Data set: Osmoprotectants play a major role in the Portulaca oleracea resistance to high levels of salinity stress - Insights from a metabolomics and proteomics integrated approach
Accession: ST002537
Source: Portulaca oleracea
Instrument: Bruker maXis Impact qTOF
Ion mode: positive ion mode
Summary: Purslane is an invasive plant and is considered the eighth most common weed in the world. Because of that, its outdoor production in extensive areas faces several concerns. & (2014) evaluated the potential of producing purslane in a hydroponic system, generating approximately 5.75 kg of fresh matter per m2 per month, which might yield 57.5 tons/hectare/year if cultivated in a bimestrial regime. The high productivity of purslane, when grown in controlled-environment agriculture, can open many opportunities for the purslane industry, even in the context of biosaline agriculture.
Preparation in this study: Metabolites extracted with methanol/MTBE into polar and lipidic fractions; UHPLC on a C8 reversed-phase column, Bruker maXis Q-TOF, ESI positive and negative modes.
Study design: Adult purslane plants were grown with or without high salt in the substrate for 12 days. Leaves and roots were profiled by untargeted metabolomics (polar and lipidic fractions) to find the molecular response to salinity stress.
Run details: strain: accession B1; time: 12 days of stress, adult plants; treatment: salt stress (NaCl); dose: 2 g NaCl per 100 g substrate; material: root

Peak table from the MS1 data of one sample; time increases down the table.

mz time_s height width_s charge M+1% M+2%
913.666 519 9.3e2 8 3 92 -
468.391 520 8.4e2 4 - - -
955.184 520 7.3e2 12 - - -
300.929 521 9.9e2 5 - - -
327.080 521 8.1e2 5 - - -
810.080 522 8.6e2 5 - - -
758.221 522 1.0e3 4 - - -
983.705 522 8.4e2 24 - - -
290.182 522 7.6e2 6 - - -
780.558 523 1.2e3 15 - - -
438.379 523 1.0e3 28 - - -
324.153 523 8.8e2 10 - - -
531.854 523 7.7e2 4 - - -
1071.269 523 7.4e2 13 - - -
925.663 523 1.2e3 11 - - -
700.509 524 9.2e2 18 - - -
461.364 524 8.8e2 14 - - -
758.556 524 8.1e2 3 - - -
1013.731 525 1.1e3 4 - - -
836.274 525 9.3e2 9 3 86 -
344.229 526 1.0e3 68 - - -
896.642 526 9.8e2 13 - - -
523.865 526 9.7e2 48 - - -
662.150 526 9.6e2 5 - - -
720.191 527 9.5e2 27 - - -
489.807 527 8.8e2 6 - - -
526.433 527 8.2e2 5 - - -
868.122 527 1.2e3 13 - - -
816.593 527 7.8e2 5 - - -
933.009 527 7.6e2 4 - - -
797.580 528 1.0e3 15 - - -
368.427 528 8.0e2 9 - - -
832.243 528 7.3e2 5 - - -
297.879 528 1.0e3 38 - - -
406.330 528 8.8e2 11 - - -
817.265 529 9.1e2 5 - - -
913.998 529 7.9e2 5 - - -
758.885 529 1.2e3 80 - - -
897.143 529 7.6e2 13 - - -
719.857 530 9.5e2 2 - - -
835.940 530 7.4e2 4 - - -
433.332 530 7.3e2 5 - - -
300.930 530 8.8e2 5 - - -
778.233 531 1.1e3 12 - - -
492.882 531 8.0e2 3 - - -
299.873 531 7.7e2 3 - - -
345.135 531 1.2e3 37 - - -
875.623 531 8.7e2 16 1 84 -
723.015 531 8.2e2 6 - - -
457.267 532 1.5e3 4 - - -
752.039 532 7.6e2 5 - - -
926.166 533 1.0e3 9 - - -
377.327 533 8.5e2 8 - - -
1521.974 533 7.9e2 12 - - -
324.153 533 8.7e2 10 - - -
512.415 533 7.5e2 6 - - -
431.242 534 1.1e3 6 - - -
313.274 534 9.2e2 6 - - -
1012.725 534 8.8e2 3 2 77 -
816.596 534 8.7e2 6 - - -
867.620 534 7.9e2 12 - - -
838.600 535 9.2e2 42 - - -
859.641 535 8.4e2 7 - - -
984.206 535 8.2e2 17 - - -
359.315 536 1.0e3 18 - - -
971.706 536 1.0e3 5 - - -
955.186 536 8.3e2 2 2 86 -
372.886 537 1.0e3 4 - - -
810.080 537 9.3e2 10 - - -
832.241 537 8.0e2 5 - - -
758.222 537 7.5e2 10 3 169 -
453.785 538 1.5e3 4 - - -
836.276 538 1.1e3 8 - - -
723.021 538 9.0e2 3 - - -
295.956 538 8.2e2 5 - - -
482.406 539 1.2e3 66 - - -
752.037 539 7.6e2 8 - - -
458.261 539 7.6e2 5 - - -
894.651 540 9.2e2 7 - - -
913.666 540 9.0e2 7 - - -
1129.307 540 7.5e2 6 - - -
1013.226 541 7.2e2 7 - - -
780.559 541 8.5e2 15 - - -
294.878 541 7.8e2 7 - - -
371.229 542 1.2e3 10 - - -
867.620 542 1.1e3 7 2 89 -
954.685 542 9.7e2 24 - - -
661.816 542 8.0e2 9 - - -
362.867 542 8.6e2 29 - - -
623.031 542 7.7e2 25 - - -
461.363 543 9.8e2 42 - - -
739.539 543 9.6e2 45 - - -
664.467 543 9.4e2 33 - - -
835.939 543 8.7e2 3 - - -
913.999 543 7.4e2 4 - - -
810.081 543 9.0e2 7 - - -
955.186 544 9.4e2 11 - - -
420.319 544 8.8e2 3 - - -
722.516 544 8.2e2 14 - - -
299.258 544 8.1e2 7 - - -
739.203 545 9.0e2 10 - - -
925.662 546 8.7e2 11 2 104 -
797.912 546 7.6e2 11 - - -
681.494 546 1.1e3 22 - - -
623.453 546 8.5e2 4 - - -
894.318 548 9.1e2 13 3 85 -
781.060 548 1.1e3 13 - - -
367.114 548 1.0e3 12 - - -
778.567 548 1.0e3 23 - - -
896.643 548 8.8e2 22 2 94 -
836.274 549 1.1e3 15 - - -
718.670 549 8.6e2 14 - - -
876.622 550 8.9e2 13 - - -
362.868 550 7.9e2 2 - - -
431.242 550 9.9e2 24 - - -
839.102 550 9.8e2 14 - - -
954.688 550 8.7e2 9 - - -
549.407 550 8.0e2 8 - - -
523.866 550 7.9e2 13 - - -
297.879 551 1.1e3 4 - - -
860.645 551 9.0e2 11 - - -
752.040 551 8.2e2 9 - - -
758.885 552 1.2e3 23 - - -
300.931 552 8.7e2 14 - - -
894.652 552 7.7e2 3 - - -
868.122 552 8.8e2 6 - - -
758.221 552 8.2e2 4 - - -
864.620 553 9.3e2 4 - - -
297.241 553 7.6e2 3 - - -
306.895 554 1.2e3 9 - - -
522.598 554 8.5e2 6 - - -
913.666 554 8.1e2 5 - - -
1013.227 554 8.0e2 8 - - -
875.620 554 1.3e3 16 - - -
884.711 554 9.4e2 5 - - -
836.608 554 8.2e2 8 - - -
758.554 555 9.2e2 21 - - -
847.643 555 1.3e3 16 - - -
797.581 555 8.6e2 30 - - -
362.868 555 8.6e2 3 - - -
984.207 555 8.5e2 7 - - -
316.870 555 7.4e2 3 - - -
468.391 556 9.1e2 11 - - -
696.688 556 1.3e3 7 - - -
378.901 556 1.0e3 8 - - -
810.078 556 9.5e2 8 - - -
495.833 556 8.5e2 4 - - -
324.153 557 1.1e3 9 - - -
345.135 557 7.8e2 6 - - -
896.642 557 1.1e3 13 - - -
867.622 557 1.1e3 12 - - -
839.102 557 8.6e2 7 - - -
809.579 558 1.0e3 47 - - -
835.939 558 8.2e2 11 - - -
327.077 558 7.5e2 4 - - -
700.511 558 7.4e2 4 - - -
859.642 558 1.4e3 16 - - -
486.307 558 1.1e3 73 - - -
359.317 558 8.6e2 5 - - -
778.233 559 1.3e3 16 - - -
868.121 559 1.1e3 8 - - -
371.228 559 9.5e2 13 - - -
854.690 559 7.4e2 5 - - -
571.389 559 7.3e2 2 - - -
863.618 559 1.6e3 16 - - -
308.195 560 8.9e2 5 - - -
662.149 560 7.8e2 12 - - -
406.331 560 1.0e3 30 - - -
848.646 560 9.6e2 14 - - -
341.306 560 8.7e2 7 - - -
842.688 560 7.8e2 13 - - -
836.274 561 1.1e3 19 - - -
549.408 561 9.4e2 9 - - -
372.886 561 8.1e2 4 - - -
1013.729 561 7.6e2 6 - - -
675.569 561 1.2e3 14 - - -
1129.309 561 7.9e2 6 - - -
438.380 562 9.6e2 25 - - -
797.915 562 7.8e2 15 - - -
864.621 562 9.1e2 7 - - -
345.134 563 1.3e3 18 - - -
797.245 564 9.2e2 9 - - -
522.597 564 7.6e2 4 - - -
700.844 564 8.8e2 18 - - -
874.969 564 8.3e2 16 - - -
523.864 565 7.8e2 7 - - -
758.552 565 9.0e2 3 - - -
468.391 565 9.0e2 18 - - -
836.609 565 8.3e2 4 - - -
367.114 566 8.8e2 6 - - -
653.587 566 1.1e3 16 - - -
430.913 567 1.3e3 92 3 69 -
378.901 567 1.1e3 26 - - -
691.542 567 9.5e2 13 - - -
954.684 567 9.2e2 22 2 97 -
327.078 567 8.9e2 11 - - -
509.851 567 8.1e2 10 - - -
506.856 567 7.5e2 3 - - -
300.929 567 7.2e2 9 - - -
780.558 567 9.6e2 5 2 100 -
425.378 568 1.2e3 15 - - -
894.654 568 8.1e2 8 - - -
1041.748 568 7.6e2 8 - - -
388.255 569 1.2e3 22 - - -
407.368 570 1.2e3 14 - - -
1071.271 570 9.6e2 4 - - -
984.207 570 8.1e2 3 - - -
809.578 571 1.4e3 30 - - -
306.894 571 1.1e3 14 - - -
367.113 571 1.2e3 5 - - -
762.601 571 8.6e2 13 - - -
714.570 572 1.1e3 14 - - -
758.222 572 9.2e2 7 3 100 -
874.969 572 8.6e2 19 - - -
719.856 573 1.0e3 37 - - -
1467.002 573 8.4e2 7 - - -
838.600 573 1.2e3 37 2 76 -
810.081 573 1.0e3 26 - - -
539.505 573 1.0e3 11 - - -
353.267 573 8.8e2 42 - - -
444.469 573 7.9e2 4 - - -
751.536 574 7.7e2 7 - - -
368.425 574 7.4e2 7 - - -
984.206 574 1.1e3 11 - - -
777.900 574 8.6e2 8 - - -
464.395 575 1.0e3 18 - - -
449.425 575 8.8e2 9 - - -
1468.012 575 1.1e3 13 - - -
523.866 575 8.8e2 13 - - -
642.804 575 8.4e2 4 - - -
1042.248 575 8.2e2 7 - - -
324.152 576 8.9e2 16 - - -
836.610 576 8.8e2 7 - - -
397.271 576 8.4e2 7 - - -
722.517 576 1.0e3 16 - - -
896.643 576 8.9e2 18 - - -
327.008 577 1.4e3 18 - - -
983.703 577 8.8e2 22 - - -
315.156 577 7.7e2 6 - - -
664.467 577 1.2e3 36 - - -
1467.011 577 1.1e3 10 - - -
354.285 577 1.0e3 14 - - -
925.663 577 8.8e2 40 - - -
424.363 578 7.6e2 9 - - -
1013.227 578 8.4e2 9 - - -
894.314 578 8.3e2 15 - - -
327.079 579 9.1e2 8 - - -
431.242 579 8.0e2 23 - - -
700.844 580 1.3e3 18 - - -
720.190 580 1.0e3 19 - - -
437.491 580 8.9e2 18 - - -
913.662 580 7.4e2 4 - - -
1521.973 581 1.5e3 5 - - -
371.227 581 1.0e3 3 - - -
739.204 581 8.8e2 18 - - -
1100.291 582 7.7e2 9 - - -
739.874 582 7.6e2 13 - - -
549.408 582 1.0e3 15 - - -
780.557 582 8.8e2 16 - - -
855.622 582 7.8e2 7 - - -
486.307 583 9.8e2 7 - - -
758.219 583 8.0e2 5 - - -
397.273 583 7.7e2 11 - - -
461.364 584 8.4e2 5 - - -
867.622 584 1.1e3 26 - - -
777.898 584 1.1e3 5 - - -
362.866 584 1.0e3 7 - - -
308.194 584 8.6e2 18 - - -
904.832 584 8.2e2 5 - - -
324.153 584 7.8e2 6 - - -
875.304 584 7.7e2 5 - - -
430.913 585 1.2e3 21 - - -
797.580 585 1.1e3 14 - - -
835.940 585 7.7e2 6 - - -
372.320 585 1.3e3 144 - - -
780.557 585 8.8e2 16 2 108 -
897.143 585 8.8e2 28 - - -
297.879 585 7.5e2 6 - - -
954.685 586 9.6e2 17 2 85 -
526.432 586 8.0e2 9 - - -
492.484 587 1.2e3 29 - - -
815.675 587 8.8e2 13 - - -
855.957 587 8.4e2 4 - - -
868.121 587 7.2e2 10 - - -
762.599 588 9.0e2 12 - - -
661.813 588 8.0e2 5 - - -
758.553 588 8.9e2 37 - - -
797.914 588 8.4e2 4 - - -
367.115 588 8.3e2 11 - - -
623.117 588 7.4e2 2 - - -
507.454 589 1.3e3 22 - - -
433.333 589 8.4e2 15 - - -
797.246 589 8.1e2 10 - - -
345.136 590 1.2e3 26 - - -
878.637 591 1.6e3 16 - - -
780.556 591 1.0e3 3 - - -
473.829 591 9.8e2 22 - - -
523.864 591 1.1e3 30 - - -
522.598 591 7.6e2 3 - - -
461.363 592 8.0e2 4 - - -
720.191 592 9.8e2 19 - - -
486.306 592 9.4e2 6 - - -
297.243 592 9.3e2 5 - - -
723.016 592 8.5e2 5 - - -
904.832 592 8.0e2 2 - - -
816.927 593 9.8e2 38 - - -
836.607 593 1.5e3 15 - - -
814.672 594 1.3e3 12 - - -
471.795 594 9.6e2 10 - - -
654.334 594 8.5e2 5 - - -
879.635 594 8.9e2 15 - - -
863.665 595 1.1e3 13 - - -
344.227 595 9.6e2 8 - - -
819.625 595 7.4e2 8 - - -
856.702 596 1.6e3 17 - - -
739.538 596 1.1e3 21 3 74 -
353.267 596 9.5e2 6 - - -
697.589 597 1.4e3 21 1 59 -
835.601 597 1.2e3 15 - - -
810.081 597 8.4e2 5 - - -
315.155 597 7.9e2 10 - - -
700.845 597 7.4e2 3 - - -
477.445 597 8.2e2 8 - - -
461.367 597 7.8e2 5 - - -
456.514 598 1.6e3 8 - - -
857.705 598 1.2e3 18 - - -
436.278 598 1.2e3 80 - - -
638.464 598 1.1e3 14 - - -
836.273 598 1.0e3 27 - - -
482.406 598 1.0e3 35 - - -
751.538 598 7.5e2 12 - - -
327.078 599 7.3e2 12 - - -
797.581 599 1.0e3 19 - - -
875.301 599 8.8e2 4 - - -
838.600 599 8.7e2 10 - - -
459.454 599 7.8e2 4 - - -
896.642 600 1.2e3 4 2 75 -
781.059 600 9.3e2 6 - - -
354.284 600 9.3e2 8 - - -
913.666 600 8.9e2 13 - - -
904.832 600 7.6e2 7 - - -
596.510 601 1.0e3 18 - - -
874.969 601 9.4e2 15 - - -
378.901 601 8.3e2 7 - - -
300.931 601 7.8e2 6 - - -
762.604 601 7.6e2 6 - - -
641.479 601 9.2e2 11 - - -
604.528 601 8.1e2 6 - - -
388.254 602 1.0e3 17 - - -
299.258 602 9.5e2 15 - - -
700.844 602 8.8e2 6 - - -
983.705 602 7.9e2 13 - - -
621.485 603 1.0e3 11 - - -
579.475 603 8.4e2 17 - - -
486.307 603 1.0e3 14 - - -
360.323 604 1.0e3 16 - - -
654.334 604 8.7e2 2 - - -
642.472 604 8.5e2 6 3 69 -
691.489 604 9.5e2 6 - - -
324.153 605 1.2e3 19 - - -
809.578 605 1.0e3 9 - - -
925.661 605 9.1e2 6 2 104 -
353.267 605 9.0e2 25 - - -
781.057 605 8.6e2 7 - - -
836.609 606 8.7e2 3 - - -
758.220 606 7.9e2 7 - - -
751.535 606 8.4e2 4 - - -
816.593 606 8.1e2 10 - - -
359.316 607 8.3e2 6 - - -
720.191 607 8.3e2 5 - - -
345.132 608 1.0e3 6 - - -
698.594 608 7.8e2 7 - - -
610.489 608 1.5e3 17 - - -
626.463 608 1.1e3 17 - - -
681.494 608 1.0e3 69 - - -
492.839 608 7.5e2 3 - - -
557.493 609 1.6e3 16 - - -
778.233 609 8.0e2 5 - - -
723.018 609 7.8e2 4 - - -
549.407 609 1.1e3 20 - - -
461.363 609 8.7e2 14 - - -
933.346 609 7.4e2 6 - - -
1521.971 610 1.5e3 6 - - -
453.785 610 1.2e3 6 - - -
589.511 610 1.1e3 16 - - -
693.638 610 1.1e3 39 - - -
297.879 610 1.0e3 9 - - -
1013.227 610 7.5e2 8 - - -
473.829 610 9.3e2 12 - - -
715.568 610 8.9e2 24 - - -
839.102 611 1.2e3 10 - - -
641.487 611 1.1e3 9 - - -
684.203 611 7.6e2 3 - - -
431.243 611 7.3e2 8 - - -
558.497 611 9.0e2 17 - - -
315.156 611 8.3e2 5 - - -
719.857 611 7.4e2 6 - - -
1013.728 612 8.8e2 9 - - -
344.228 612 1.2e3 81 - - -
489.807 612 1.1e3 10 - - -
